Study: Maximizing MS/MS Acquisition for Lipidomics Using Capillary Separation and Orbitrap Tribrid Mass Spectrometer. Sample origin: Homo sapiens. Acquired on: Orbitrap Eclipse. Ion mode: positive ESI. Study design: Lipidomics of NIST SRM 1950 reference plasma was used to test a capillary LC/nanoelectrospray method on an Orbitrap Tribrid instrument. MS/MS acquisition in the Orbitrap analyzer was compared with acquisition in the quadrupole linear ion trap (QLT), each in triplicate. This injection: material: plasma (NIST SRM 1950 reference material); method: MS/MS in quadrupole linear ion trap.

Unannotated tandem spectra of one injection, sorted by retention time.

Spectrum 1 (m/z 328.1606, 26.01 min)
m/z: 56.9740 69.0601 73.0901 91.0261 99.0630 102.1251 111.0590 141.9781 153.9610 164.1510 201.9980 209.1171 221.0640 224.9850 227.1460 229.9940 233.9650 239.0070 240.1230 251.9830 310.0600 311.2440
I: 0.161 0.064 0.078 0.053 0.269 0.046 0.054 0.038 0.041 0.049 0.046 0.040 0.680 0.388 0.059 0.038 0.080 1.000 0.035 0.041 0.046 0.048

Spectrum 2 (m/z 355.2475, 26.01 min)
m/z: 57.0310 66.9560 69.0630 71.0710 73.0240 75.0001 80.9820 84.9641 91.0871 95.0991 97.0480 121.1100 148.9690 151.1060 175.1691 193.0280 221.1870 231.1700 249.1220 267.1060 269.0381 285.0280
I: 0.192 0.033 0.035 0.044 0.637 0.048 0.043 0.045 0.664 0.068 0.033 0.046 0.044 0.042 0.043 0.034 0.081 0.027 0.231 0.116 0.169 1.000

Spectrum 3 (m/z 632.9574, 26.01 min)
m/z: 311.2751 355.1241 355.9160 382.4321 382.7910 397.7550 398.8450 423.4890 424.7200 425.2570 438.9000 439.8860 440.2260 466.9090 468.1610 495.3671 508.8740 509.8070 523.7531 524.1230 550.8600 551.5120
I: 0.117 0.114 0.124 0.253 0.366 0.248 0.119 0.125 0.618 0.312 0.185 0.487 0.184 0.943 0.183 0.124 1.000 0.132 0.422 0.134 0.636 0.156

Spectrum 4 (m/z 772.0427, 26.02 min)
m/z: 86.0611 125.0040 184.0461 185.0271 268.2930 312.3181 490.0830
I: 0.054 0.022 1.000 0.109 0.034 0.150 0.023

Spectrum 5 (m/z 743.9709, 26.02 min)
m/z: 86.4061 104.3940 125.2570 183.9870 184.4260 482.4510
I: 0.202 0.048 0.088 0.844 1.000 0.021

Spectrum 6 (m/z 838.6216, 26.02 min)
m/z: 86.0940 124.9901 184.0880 185.0710 186.0690
I: 0.058 0.026 1.000 0.258 0.104

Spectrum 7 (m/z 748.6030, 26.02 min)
m/z: 86.0780 95.0831 105.1170 146.9720 184.0840 185.0571 186.0450 187.0760 266.2430 287.2570 288.3061 364.3540 385.3021 607.4600 624.5621 705.5090
I: 0.046 0.023 0.025 0.037 1.000 0.382 0.368 0.089 0.035 0.031 0.028 0.061 0.210 0.022 0.053 0.025

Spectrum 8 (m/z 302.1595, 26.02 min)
m/z: 55.0031 56.9381 66.9300 69.1030 81.0540 85.0200 93.0921 99.0721 101.9860 107.0401 108.9930 112.9821 123.1510 141.0951 163.1820 213.0910 283.9521
I: 0.066 0.068 0.021 0.021 0.031 0.027 0.028 1.000 0.089 0.020 0.035 0.020 0.037 0.058 0.029 0.137 0.021

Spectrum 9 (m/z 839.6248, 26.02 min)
m/z: 103.9740 125.0211 146.9491 184.0880 185.0110 186.0600 187.1360 657.5370 781.4720 782.0071
I: 0.028 0.035 0.061 1.000 0.247 0.244 0.085 0.126 0.112 0.038

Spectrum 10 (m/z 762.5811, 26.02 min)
m/z: 79.1071 86.0580 93.0480 106.9901 119.1170 184.1561 185.0661 186.0220 187.0520 286.2661 293.3180 378.2880 379.1960 385.2790 386.2650 746.3370
I: 0.030 0.052 0.049 0.026 0.021 1.000 0.391 0.342 0.046 0.692 0.024 0.067 0.051 0.221 0.269 0.191

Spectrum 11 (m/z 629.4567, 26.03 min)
m/z: 66.9530 71.0591 81.0650 82.9891 85.1090 93.0981 95.1081 97.1180 107.0910 109.1190 121.0960 123.0670 135.0870 205.2341 271.2620 341.3760 471.2910 499.3191 527.4431 555.3901 583.4590 611.5311
I: 0.090 0.133 0.179 0.082 0.125 0.141 0.238 0.128 0.094 0.142 0.110 0.099 0.076 0.083 0.075 1.000 0.082 0.152 0.221 0.152 0.075 0.857

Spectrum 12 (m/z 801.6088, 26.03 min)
m/z: 86.0120 125.0610 184.0690 185.0811 185.9540 187.0020 677.5390
I: 0.052 0.025 1.000 0.267 0.120 0.035 0.022

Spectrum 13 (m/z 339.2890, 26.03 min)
m/z: 54.9420 56.9391 66.9271 69.0110 70.0500 81.0270 83.0800 84.0101 95.0721 97.0780 98.1010 107.0650 109.0721 114.0040 121.0550 123.1290 125.1150 135.0741 139.1180 149.1481 283.1360 304.3620
I: 0.361 0.929 0.257 0.709 0.155 0.599 1.000 0.140 0.644 0.809 0.229 0.239 0.434 0.159 0.291 0.179 0.210 0.387 0.185 0.157 0.538 0.226

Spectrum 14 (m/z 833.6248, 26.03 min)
m/z: 86.1231 125.0291 146.9400 184.0681 185.0291 628.4901 649.5430 650.5900 774.5940
I: 0.141 0.022 0.163 1.000 0.089 0.075 0.057 0.487 0.170

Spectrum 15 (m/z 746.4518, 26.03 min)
m/z: 125.1681 184.1380 184.9730 186.0070 286.3310
I: 0.025 1.000 0.426 0.169 0.137

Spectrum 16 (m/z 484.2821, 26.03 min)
m/z: 81.0910 89.0840 101.0970 102.1020 104.1250 105.0570 111.0211 123.0500 177.1080 184.1081 185.0740 189.1561 202.2250 203.1740 245.1621 269.3340 327.1890 330.3291 335.3331 336.1990 431.4011 467.4181
I: 0.161 0.255 0.299 0.350 1.000 0.542 0.124 0.242 0.122 0.170 0.204 0.111 0.329 0.222 0.100 0.102 0.111 0.145 0.212 0.135 0.166 0.100

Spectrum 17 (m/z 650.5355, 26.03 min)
m/z: 95.0970 161.0111 184.1261 217.1831 259.2071 277.1291 337.1870 339.3151 341.2381 351.3120 381.2440 426.3961 481.2161 481.7071 482.3250 482.6680 509.0960 538.3000 538.6000 594.3051 615.3820 615.8100
I: 0.033 0.032 0.346 0.069 0.054 0.024 0.039 1.000 0.027 0.037 0.050 0.037 0.050 0.028 0.084 0.030 0.029 0.112 0.032 0.105 0.042 0.029

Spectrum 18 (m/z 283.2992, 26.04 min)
m/z: 55.0031 56.9480 69.0031 83.1111 88.0411 97.0940 142.0491
I: 0.122 0.030 0.023 0.022 0.397 0.021 1.000

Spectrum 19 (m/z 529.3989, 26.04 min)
m/z: 102.0880 104.0871 184.0040 258.0400 346.2650 473.3340 511.3930
I: 0.043 0.691 1.000 0.025 0.028 0.031 0.164

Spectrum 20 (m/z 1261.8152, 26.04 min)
m/z: 121.0130 184.0391 225.0911 262.3050 263.2920 274.0250 279.9980 408.4030 443.1390 492.7800 521.7520 598.5100 599.6180 610.3920 611.6670 628.6030 629.6531 746.5980 767.8120 790.7350 840.4230 857.6820
I: 0.119 0.294 0.094 1.000 0.563 0.045 0.072 0.056 0.069 0.048 0.065 0.060 0.293 0.057 0.069 0.075 0.221 0.063 0.074 0.046 0.118 0.069

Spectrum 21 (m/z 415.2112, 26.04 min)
m/z: 56.9571 91.0631 92.0870 111.0620 119.1131 122.9920 129.0170 134.9921 146.9661 150.9941 152.1490 192.0840 202.1241 312.7480 344.9310 345.9860 360.0621
I: 0.036 0.051 0.022 0.042 1.000 0.046 0.046 0.070 0.023 0.067 0.043 0.032 0.022 0.028 0.042 0.046 0.033

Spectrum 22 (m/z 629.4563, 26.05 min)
m/z: 66.9650 71.0271 79.0651 83.0660 85.0300 93.0480 95.0920 97.1161 107.0900 109.0331 121.0930 123.1151 205.2420 341.3370 342.3510 472.3181 500.2990 518.4080 528.4540 556.3931 584.5740 612.5370
I: 0.060 0.074 0.048 0.051 0.080 0.069 0.153 0.061 0.063 0.080 0.059 0.053 0.044 0.350 0.326 0.054 0.168 0.056 0.253 0.153 0.076 1.000

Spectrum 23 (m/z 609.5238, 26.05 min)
m/z: 67.0100 69.0121 71.0990 79.0510 81.0021 83.0930 90.9741 93.0390 97.0770 105.1261 107.1311 109.1500 119.0581 121.1420 123.1560 131.1140 133.0710 135.1150 147.0860 161.1210 279.2940 305.2910
I: 0.456 0.729 0.196 0.397 1.000 0.373 0.364 0.503 0.594 0.271 0.371 0.412 0.344 0.515 0.227 0.202 0.305 0.315 0.171 0.168 0.990 0.213

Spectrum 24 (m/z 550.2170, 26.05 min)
m/z: 220.8490 222.0620 223.0741 226.9480 239.0500 240.0941 241.0350 296.0921 299.9950 301.8940 323.0930 356.7151 371.0950 372.1071 384.7870 405.0950 405.4241 426.8841 468.9870 487.3360 489.2600 510.8390
I: 0.122 0.107 0.164 0.156 0.216 0.184 0.255 0.090 0.102 0.117 0.179 0.548 0.104 0.117 1.000 0.183 0.091 0.628 0.408 0.189 0.142 0.125

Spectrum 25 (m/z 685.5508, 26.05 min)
m/z: 73.0041 86.0991 95.0450 109.1490 121.0811 166.9331 167.9520 184.0860 202.0720 239.0070 264.2770 272.2840 356.1731 358.8690 360.0050 371.3470 383.4571 429.1070 429.8730 430.2350 555.3000 570.6281
I: 0.031 0.090 0.046 0.031 0.022 0.023 0.020 0.352 0.041 0.034 0.058 0.035 0.029 0.039 0.070 0.027 0.026 0.033 0.052 0.023 0.033 1.000

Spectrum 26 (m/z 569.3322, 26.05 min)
m/z: 67.0680 70.9810 81.0630 94.9610 109.1210 123.1190 225.0960 241.0090 255.0201 271.2850 323.0490 324.9841 337.0820 339.0450 369.1820 405.1570 407.1360 419.1670 421.2050 487.2500 489.3280 513.2900
I: 0.045 0.068 0.052 0.126 0.071 0.078 0.086 0.091 0.122 0.076 0.530 0.067 0.225 0.208 0.047 1.000 0.208 0.058 0.176 0.625 0.370 0.099

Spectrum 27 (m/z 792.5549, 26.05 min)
m/z: 86.0810 125.0260 146.9301 183.9971 185.0701 588.5530 610.5500 734.5830
I: 0.068 0.021 0.037 1.000 0.143 0.041 0.041 0.133

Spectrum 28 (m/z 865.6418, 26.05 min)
m/z: 104.0920 124.9210 133.1720 184.0600 185.0161 186.0591 190.8590 282.0890 304.8110 464.3681 508.3210 597.3800 605.5180 682.5571 721.5630 865.6380
I: 0.022 0.029 0.022 1.000 0.202 0.081 0.020 0.023 0.022 0.021 0.024 0.043 0.037 0.027 0.081 0.040

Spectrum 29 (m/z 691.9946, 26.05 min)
m/z: 184.1331 314.2330 315.3240 354.7420 397.2480 423.8800 424.7161 466.9240 470.6690 480.0630 480.8321 507.8290 508.1391 508.8190 522.6730 523.1780 523.8420 528.3380 550.0500 550.9950 582.1461 631.9711
I: 0.268 0.202 0.255 0.183 0.218 0.178 0.338 0.303 0.172 0.267 0.475 0.582 0.311 0.806 0.407 0.225 0.219 0.171 0.733 0.179 0.368 1.000

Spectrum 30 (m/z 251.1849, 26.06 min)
m/z: 56.9511 58.9551 59.9440 81.0621 101.0151 116.9821 135.0530 136.0030 140.0160 149.0721 149.9591 152.0680 162.9860 177.8990 178.2290 196.0070 206.0711 210.1281 219.1241 223.9580 234.0160 235.1480
I: 0.562 1.000 0.390 0.094 0.314 0.086 0.136 0.077 0.204 0.229 0.415 0.136 0.091 0.156 0.074 0.497 0.090 0.104 0.103 0.152 0.335 0.643

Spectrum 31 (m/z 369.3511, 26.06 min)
m/z: 54.9890 56.9271 71.0790 73.0501 83.0800 91.0041 101.0991 111.0510 129.0040 147.0750 148.9510 151.0470 167.0181 168.9831 269.0120 285.0471 299.0200 301.0760 355.0730 357.3580 357.7900
I: 0.051 0.182 0.231 0.264 0.043 0.214 0.464 0.830 1.000 0.422 0.101 0.046 0.078 0.035 0.072 0.426 0.063 0.085 0.149 0.027 0.068

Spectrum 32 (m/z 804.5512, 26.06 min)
m/z: 86.0900 147.0260 184.0650 599.5521 621.5430 745.5240
I: 0.082 0.065 1.000 0.027 0.305 0.106

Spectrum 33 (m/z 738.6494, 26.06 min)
m/z: 86.0860 146.9481 184.0630 185.0540 186.0291 313.2371 535.6500 599.5781 681.5590
I: 0.045 0.021 1.000 0.255 0.083 0.064 0.030 0.164 0.046

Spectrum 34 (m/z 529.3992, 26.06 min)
m/z: 56.9550 59.9880 85.0420 86.0781 94.9710 104.0691 105.1150 127.0300 184.1040 185.0450 229.0451 257.1390 285.2940 313.2260 341.3430 347.3100 369.3300 389.2791 418.1070 495.4360 512.3171 512.7410
I: 0.025 0.028 0.024 0.068 0.045 0.765 0.140 0.030 1.000 0.230 0.036 0.065 0.092 0.098 0.055 0.047 0.193 0.022 0.026 0.162 0.204 0.024

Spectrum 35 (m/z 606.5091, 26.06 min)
m/z: 66.9831 69.0491 83.0230 95.0950 97.1260 123.0350 163.0051 184.0250 203.1430 211.1600 233.1981 259.3120 269.1400 285.2700 313.3910 314.1810 333.2740 337.3880 339.2760 361.3710 571.3930 589.5231
I: 0.081 0.084 0.094 0.193 0.120 0.084 0.081 0.277 0.165 0.097 0.096 0.099 0.197 0.962 0.189 0.130 0.081 0.200 1.000 0.196 0.439 0.098

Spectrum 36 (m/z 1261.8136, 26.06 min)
m/z: 104.0570 124.9031 147.0640 184.1240 262.0110 262.3250 263.2271 263.9561 274.1070 291.8570 305.2770 360.8640 567.5030 612.6550 629.6290 630.5500 692.1960 744.9531 758.8800 887.1780 954.6240 972.4940
I: 0.124 0.142 0.168 1.000 0.278 0.529 0.792 0.143 0.105 0.098 0.130 0.119 0.078 0.458 0.289 0.111 0.082 0.128 0.298 0.131 0.193 0.130

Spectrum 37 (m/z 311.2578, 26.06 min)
m/z: 54.9670 56.9690 58.9710 66.9640 68.9551 71.0350 72.9680 81.1070 83.0900 90.9911 93.0571 97.0020 107.1140 109.1330 111.1170 121.0640 135.0540 149.1300 221.1180 225.0970 227.1010 239.0901
I: 0.069 0.224 0.033 0.049 0.187 0.081 0.179 0.117 0.147 0.183 0.041 0.135 0.045 0.052 0.060 0.079 0.076 0.057 0.894 0.313 0.095 1.000

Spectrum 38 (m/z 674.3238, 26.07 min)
m/z: 71.0530 83.0570 95.1220 97.0340 121.0660 135.1050 184.0650 237.1440 266.2360 285.2670 311.2470 314.3550 339.2200 364.1880 390.2891 465.8550 507.8010 533.7740 549.7510
I: 0.024 0.048 0.021 0.031 0.031 0.025 0.055 0.026 0.039 0.061 0.930 1.000 0.039 0.208 0.020 0.020 0.037 0.027 0.022

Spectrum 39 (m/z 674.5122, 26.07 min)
m/z: 86.0710 184.0670 311.2950 312.2410 314.2040 315.3100
I: 0.028 1.000 0.096 0.136 0.028 0.064

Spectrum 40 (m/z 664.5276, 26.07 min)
m/z: 97.1281 104.0220 105.0881 133.0871 184.0340 185.0040 287.3460 293.0780 337.2321 343.1130 359.0660 403.1420 443.2960 473.0110 541.3810 541.9590 553.4090 609.3951 623.7230 647.4750 647.7870 648.6291
I: 0.061 0.492 0.171 0.053 1.000 0.057 0.060 0.053 0.052 0.060 0.065 0.063 0.056 0.066 0.058 0.132 0.184 0.174 0.100 0.092 0.139 0.125

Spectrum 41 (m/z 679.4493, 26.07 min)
m/z: 184.0390 184.9711 399.1140 455.1870 511.3430 567.3770 623.4100 661.6040
I: 0.105 0.030 0.025 0.164 1.000 0.751 0.272 0.051

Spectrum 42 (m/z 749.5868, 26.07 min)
m/z: 69.0291 87.0681 91.1030 95.0930 121.0451 133.0940 135.1190 146.9800 184.0240 185.0270 186.0560 187.0560 266.2770 286.2900 364.3240 365.2341 385.3490 386.2360 608.5731 625.5480 706.4610 732.3490
I: 0.023 0.029 0.024 0.032 0.023 0.028 0.022 0.036 1.000 0.312 0.333 0.099 0.036 0.025 0.100 0.076 0.214 0.200 0.066 0.043 0.061 0.075

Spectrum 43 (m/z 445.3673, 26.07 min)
m/z: 57.0771 71.0861 72.9760 90.9970 139.0650 140.1540 149.0670 165.0080 167.0681 185.0690 186.2110 203.1020 204.0480 221.1821 223.0911 225.0460 238.9930 241.0421 324.8570 341.0350 358.9910 429.0920
I: 0.093 0.110 0.274 0.256 0.150 0.063 0.238 0.036 0.216 0.212 0.134 0.711 0.512 0.037 0.057 0.104 0.046 0.044 0.100 0.158 1.000 0.065

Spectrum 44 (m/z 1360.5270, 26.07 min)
m/z: 465.7530 505.8521 532.9630 546.9861 547.9341 562.7440 574.8190 576.1021 588.9200 589.9170 590.8411 591.8480 605.9941 616.9810 617.9130 631.9390 647.8180 649.4081 650.0260 676.0290 677.0220 816.3420
I: 0.194 0.251 0.225 0.363 0.262 0.268 0.213 0.233 0.314 0.568 0.212 0.241 0.207 0.546 0.568 0.376 0.187 0.213 0.365 1.000 0.607 0.202

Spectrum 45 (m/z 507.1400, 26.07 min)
m/z: 104.0881 122.9861 125.0070 184.0460
I: 1.000 0.039 0.020 0.159

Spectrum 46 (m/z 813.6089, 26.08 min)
m/z: 86.0881 124.9660 184.0961 185.0690 186.0381 187.0300 813.6091
I: 0.049 0.024 1.000 0.371 0.244 0.028 0.053

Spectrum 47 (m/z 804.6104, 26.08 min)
m/z: 86.0360 124.9970 146.9330 183.9810 185.0260 600.5490 621.5980 622.5820 746.5500
I: 0.054 0.027 0.035 1.000 0.128 0.026 0.030 0.209 0.087

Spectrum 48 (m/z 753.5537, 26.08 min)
m/z: 183.2000 183.9410 482.3930 570.5880
I: 0.027 1.000 0.038 0.025

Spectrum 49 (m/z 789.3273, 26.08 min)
m/z: 70.9961 86.0881 109.0800 125.0830 146.9460 184.0491 185.0000 185.9460 187.1670 267.1990 311.2900 312.3090 606.4971 730.4590 730.8450 772.2590
I: 0.030 0.114 0.028 0.024 0.054 1.000 0.185 0.109 0.023 0.031 0.031 0.296 0.118 0.158 0.071 0.025

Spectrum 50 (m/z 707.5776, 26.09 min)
m/z: 71.0231 146.9581 184.0721 185.0170 186.0560 267.2900 561.6420 583.5151
I: 0.072 0.161 1.000 0.202 0.048 0.034 0.191 0.153

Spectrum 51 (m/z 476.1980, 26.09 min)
m/z: 86.0810 123.1220 142.0990 149.8981 167.0161 184.1711 202.0320 222.0020 223.2790 226.1581 227.1960 240.1810 241.0170 242.0090 285.1190 297.1960 298.0220 301.0330 302.0020 372.1291 420.2310 423.1620
I: 0.304 0.286 1.000 0.209 0.213 0.222 0.250 0.285 0.236 0.220 0.243 0.255 0.208 0.262 0.325 0.319 0.264 0.293 0.412 0.340 0.244 0.400

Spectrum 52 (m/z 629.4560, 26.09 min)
m/z: 81.0710 95.0601 96.9990 109.0850 121.0441 262.3260 274.1930 341.3200 342.2350 343.4120 473.3010 500.2921 501.3420 519.4120 527.3600 528.4570 529.4031 556.2551 557.3760 575.3760 585.5260 613.5040
I: 0.037 0.076 0.036 0.043 0.061 0.115 0.040 0.069 0.106 0.112 0.060 0.041 0.169 0.046 0.046 0.042 0.195 0.039 0.218 0.083 0.076 1.000

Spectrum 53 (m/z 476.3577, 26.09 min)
m/z: 73.0610 91.0910 116.9821 149.0381 159.0490 167.1131 221.0871 223.0260 225.0831 227.0460 239.0350 281.0430 284.9010 295.0551 299.1501 308.1100 313.1400 339.2110 354.9850 364.2250 369.1371 381.3170
I: 0.112 0.074 0.053 0.538 0.029 0.433 0.711 0.026 0.857 0.125 1.000 0.155 0.024 0.705 0.739 0.024 0.138 0.054 0.121 0.026 0.629 0.234

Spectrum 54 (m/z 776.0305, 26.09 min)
m/z: 146.9811 183.9630 185.0630 186.1230 355.9211 382.7591 383.8360 425.8160 440.7260 467.8270 509.9280 513.7711 525.7811 541.8851 552.0670 570.5690 577.9620 590.8881 592.5110 604.9860 714.9700 716.5450
I: 0.261 1.000 0.428 0.243 0.167 0.112 0.189 0.154 0.112 0.290 0.468 0.220 0.198 0.232 0.113 0.193 0.174 0.148 0.355 0.351 0.312 0.272

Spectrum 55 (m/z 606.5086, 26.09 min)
m/z: 66.9670 81.0780 83.0631 90.9850 93.1150 95.0570 133.0051 148.9881 220.9871 224.9371 234.2141 238.9800 285.2040 299.0030 313.3411 337.2650 339.1830 340.1241 439.1200 439.4250 495.2851 551.4500
I: 0.131 0.179 0.122 0.132 0.145 0.226 0.135 0.303 0.134 0.325 0.103 0.364 0.170 0.283 0.144 0.177 0.203 0.266 0.135 0.104 1.000 0.494

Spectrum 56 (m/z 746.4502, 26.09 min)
m/z: 184.0681 185.0240 186.0080 187.0630 286.2640 287.3160 606.4910 623.4921 704.5250
I: 1.000 0.380 0.255 0.037 0.107 0.154 0.021 0.027 0.041

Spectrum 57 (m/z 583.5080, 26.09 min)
m/z: 67.0170 68.9041 71.0620 78.9900 81.1090 82.0630 83.0191 85.0650 93.0870 95.0150 97.0660 105.0430 107.0831 109.1370 119.1420 121.1291 135.0961 279.2361 280.3040 281.1630 473.3880 529.4510
I: 0.314 0.504 0.279 0.304 0.474 0.181 0.264 0.225 0.391 0.487 0.496 0.182 0.190 0.250 0.248 0.368 0.220 0.464 0.782 0.214 1.000 0.772

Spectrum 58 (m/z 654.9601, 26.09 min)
m/z: 197.2090 358.6750 386.9371 401.4621 402.8400 428.8470 429.2791 443.7260 444.7810 470.8690 484.9530 485.7231 512.8060 527.6470 528.0420 530.9750 552.9270 554.8781 555.2710 582.5491 586.9570 638.3940
I: 0.366 0.177 0.352 0.154 0.143 0.301 0.198 0.140 0.366 0.981 0.180 0.325 0.546 0.431 0.388 0.139 0.211 1.000 0.262 0.174 0.604 0.169

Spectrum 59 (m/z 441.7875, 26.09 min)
m/z: 81.0740 99.0930 100.0621 102.0260 123.0680 124.9181 155.8670 201.9071 215.7520 216.0990 228.2040 234.2550 284.1390 334.8100 352.8620 353.2110 355.9850 357.9620 371.7710 385.9101 399.7050 400.0620
I: 0.049 0.164 0.046 0.133 0.081 0.033 0.040 0.092 0.035 0.156 0.035 0.048 0.055 0.129 0.055 0.072 0.076 0.100 1.000 0.033 0.208 0.069

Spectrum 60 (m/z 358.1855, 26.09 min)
m/z: 54.9240 57.0400 72.9930 81.1010 99.0851 100.0190 109.1000 121.1580 177.0650 225.0670 226.1160 269.1130 269.9580 303.1100 340.9410 341.3321
I: 0.071 0.039 0.037 0.043 1.000 0.389 0.024 0.022 0.046 0.027 0.067 0.070 0.125 0.023 0.024 0.041

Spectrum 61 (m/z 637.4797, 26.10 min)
m/z: 66.9920 68.9611 70.9240 83.0441 95.0841 97.0901 111.1140 121.1190 184.1270 321.0251 327.0701 337.1410 393.0540 393.4741 524.3050 525.2131 525.7350 580.8550 581.2220 581.6130 619.5151 637.4730
I: 0.038 0.046 0.028 0.071 0.037 0.050 0.025 0.021 0.088 0.020 0.020 0.032 0.065 0.020 0.035 0.280 0.037 0.036 0.432 0.098 0.031 1.000

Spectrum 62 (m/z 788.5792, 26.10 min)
m/z: 81.1170 86.0660 146.9091 184.0540 185.0330 186.1071 187.1021 267.1111 310.3270 605.4990 729.6021
I: 0.022 0.073 0.045 1.000 0.245 0.184 0.030 0.022 0.042 0.063 0.110

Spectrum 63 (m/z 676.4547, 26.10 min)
m/z: 184.0511 185.0141 311.1801 312.1341 313.2341 316.2301 535.4960
I: 1.000 0.124 0.041 0.037 0.044 0.022 0.034
